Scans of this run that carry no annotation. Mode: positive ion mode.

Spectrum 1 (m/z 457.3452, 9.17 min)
	147.1599 [4.67]
	175.1195 [4.99]
	179.0876 [5.13]
	189.1301 [5.14]
	203.0715 [7.38]
	207.1332 [13.39]
	217.1197 [5.19]
	223.0623 [4.46]
	235.1129 [100.00]
	236.1198 [18.73]
	423.2528 [7.05]
	439.2254 [7.44]
	441.2333 [4.89]

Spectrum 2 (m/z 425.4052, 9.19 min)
	171.1172 [15.55]
	173.1052 [7.82]
	177.1792 [7.66]
	227.1595 [9.83]
	245.1465 [10.24]
	249.1788 [14.09]
	265.1806 [8.95]
	269.1696 [9.31]
	281.1679 [8.37]
	283.1648 [15.56]
	285.1609 [22.89]
	299.1418 [9.41]
	301.2014 [7.21]
	305.1648 [8.33]
	309.2103 [10.82]
	311.1676 [13.66]
	313.1863 [15.54]
	319.1701 [14.99]
	327.1924 [13.49]
	335.1906 [10.46]
	337.1643 [14.90]
	339.1960 [8.08]
	349.1758 [7.84]
	353.0844 [10.65]
	361.2581 [7.73]
	365.2270 [8.35]
	367.1710 [9.08]
	377.3456 [8.51]
	389.2413 [100.00]
	390.2355 [19.63]
	395.2709 [24.96]
	405.2646 [53.03]
	406.2739 [28.78]
	407.2486 [88.28]
	408.3244 [20.26]
	409.2026 [7.45]

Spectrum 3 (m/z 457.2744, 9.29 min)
	147.1443 [7.67]
	189.0771 [7.67]
	203.0735 [14.38]
	223.1276 [6.71]
	235.1301 [76.95]
	236.1905 [13.66]
	245.1368 [6.39]
	255.1651 [7.65]
	259.1462 [6.46]
	295.2144 [6.70]
	313.1175 [7.43]
	325.1848 [10.81]
	327.1407 [6.62]
	353.1953 [7.04]
	367.2206 [7.12]
	371.2441 [6.61]
	375.1479 [6.93]
	381.2291 [7.81]
	385.1649 [6.87]
	393.2831 [12.56]
	401.2314 [6.63]
	403.2476 [6.34]
	405.2352 [23.96]
	409.2219 [7.52]
	411.2702 [15.36]
	413.1685 [29.25]
	419.2577 [19.19]
	420.2181 [7.08]
	421.2427 [30.88]
	422.1961 [8.65]
	423.2819 [24.87]
	437.2329 [81.69]
	438.2297 [34.40]
	439.2061 [100.00]
	440.2235 [28.78]
	441.2348 [8.12]

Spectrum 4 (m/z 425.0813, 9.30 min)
	133.1458 [11.88]
	161.1153 [9.77]
	171.0461 [16.37]
	175.1215 [8.44]
	217.2132 [38.53]
	227.1469 [15.41]
	231.1288 [10.29]
	267.0906 [14.58]
	281.0819 [11.38]
	283.1642 [16.02]
	293.1063 [9.87]
	295.1341 [11.55]
	299.1668 [38.11]
	307.1929 [9.61]
	313.1954 [7.82]
	319.1723 [9.94]
	323.1480 [20.86]
	325.2004 [18.57]
	335.1610 [19.32]
	337.1495 [10.05]
	339.1663 [25.17]
	341.1359 [11.35]
	347.2838 [7.90]
	349.2381 [7.74]
	350.2741 [8.07]
	353.2215 [20.04]
	377.2986 [11.32]
	379.2365 [12.99]
	387.2582 [14.75]
	389.2208 [32.86]
	390.2702 [10.61]
	395.2913 [10.17]
	405.2438 [100.00]
	406.2232 [25.98]
	407.2725 [94.63]
	408.2560 [20.85]

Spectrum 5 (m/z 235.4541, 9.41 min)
	117.0710 [11.08]
	119.1315 [8.49]
	131.1077 [15.84]
	133.1071 [11.73]
	139.0083 [6.59]
	141.0654 [5.14]
	144.1127 [7.97]
	147.1401 [38.60]
	151.1069 [15.09]
	157.1302 [42.55]
	159.1208 [100.00]
	161.0939 [16.70]
	165.0789 [7.64]
	175.0974 [61.91]
	176.1204 [29.39]
	179.1261 [16.59]
	185.0648 [23.90]
	189.1084 [57.86]
	191.1233 [78.12]
	193.0493 [18.02]
	202.0545 [4.19]
	203.0807 [62.65]
	205.0848 [10.32]
	207.1390 [25.63]
	217.0964 [30.83]
	233.9283 [5.04]

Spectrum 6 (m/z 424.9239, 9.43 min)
	171.1022 [7.84]
	175.1906 [9.63]
	191.1945 [7.71]
	215.1367 [11.20]
	225.1699 [8.09]
	227.1230 [8.25]
	255.0946 [8.66]
	263.1156 [8.09]
	265.1449 [9.25]
	267.2261 [7.67]
	269.2061 [9.55]
	281.1548 [11.24]
	283.1085 [21.34]
	285.1459 [10.46]
	291.1549 [8.35]
	293.1807 [8.66]
	297.1721 [8.30]
	299.1713 [16.67]
	301.1886 [9.13]
	309.1534 [8.00]
	313.1509 [7.56]
	325.2046 [7.71]
	335.1445 [13.50]
	337.2012 [29.08]
	349.2192 [11.07]
	353.1572 [15.04]
	365.2125 [7.35]
	377.2532 [10.35]
	379.2544 [10.10]
	387.2518 [14.27]
	389.2172 [25.22]
	395.1897 [8.61]
	405.2810 [87.55]
	406.2441 [29.03]
	407.2685 [100.00]
	408.2589 [18.98]

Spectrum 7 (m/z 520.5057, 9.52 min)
	184.0525 [100.00]
	185.0414 [6.29]
	502.2998 [90.82]
	503.3255 [19.26]

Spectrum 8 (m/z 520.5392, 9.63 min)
	184.0717 [100.00]
	185.0694 [5.98]
	502.3082 [84.72]
	503.2583 [26.61]
	504.2705 [7.42]

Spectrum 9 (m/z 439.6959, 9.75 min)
	189.1010 [7.14]
	223.1359 [8.51]
	227.1200 [9.90]
	229.1040 [7.75]
	265.2016 [8.16]
	271.1024 [11.07]
	277.1799 [30.76]
	278.1817 [8.07]
	279.2178 [7.14]
	281.1100 [7.03]
	283.1677 [10.65]
	285.2365 [7.39]
	297.1037 [14.49]
	299.1228 [11.11]
	315.1113 [9.82]
	321.1971 [10.27]
	327.1336 [8.78]
	335.1175 [7.75]
	339.1567 [9.19]
	351.0839 [6.59]
	353.2020 [11.08]
	357.2263 [6.41]
	365.2090 [10.75]
	383.2270 [36.18]
	384.2551 [6.71]
	393.2456 [16.69]
	394.2765 [7.07]
	395.2935 [7.97]
	403.2402 [21.95]
	404.2362 [10.21]
	405.2523 [16.55]
	411.2502 [6.69]
	420.1979 [16.41]
	421.2654 [100.00]
	422.2174 [19.63]
	423.2616 [78.12]

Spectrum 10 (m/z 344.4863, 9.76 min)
	120.1047 [5.38]
	186.2193 [6.02]
	189.1155 [5.44]
	205.0771 [4.14]
	217.1434 [6.87]
	240.2436 [6.58]
	249.0858 [17.37]
	251.0285 [4.31]
	252.1785 [5.62]
	267.2409 [9.44]
	277.1469 [6.76]
	282.2850 [53.32]
	283.2629 [8.25]
	285.2731 [5.64]
	286.7719 [9.84]
	295.2163 [8.81]
	297.2290 [4.44]
	300.2798 [100.00]
	301.2848 [17.87]
	308.2541 [13.82]
	309.1487 [4.50]
	311.1773 [4.10]
	313.1475 [7.98]
	315.3346 [6.86]
	325.2031 [9.44]
	326.3604 [47.80]
	327.1448 [34.03]

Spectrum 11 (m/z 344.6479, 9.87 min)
	102.1401 [45.95]
	120.1008 [100.00]
	300.3329 [59.33]
	301.2877 [10.86]

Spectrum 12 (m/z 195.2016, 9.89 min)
	165.1157 [54.79]
	175.1192 [34.28]
	188.4183 [100.00]

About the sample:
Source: Fungi
Mass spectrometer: amaZon X
Preparation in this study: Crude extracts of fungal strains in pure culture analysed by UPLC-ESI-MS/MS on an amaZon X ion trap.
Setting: root endosphere isolate
Material: crude extract of pure fungal culture
Method: UPLC-ESI-MS/MS, amaZon X
Dataset: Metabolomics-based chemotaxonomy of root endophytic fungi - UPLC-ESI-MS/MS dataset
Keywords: Endophytes, Fungi
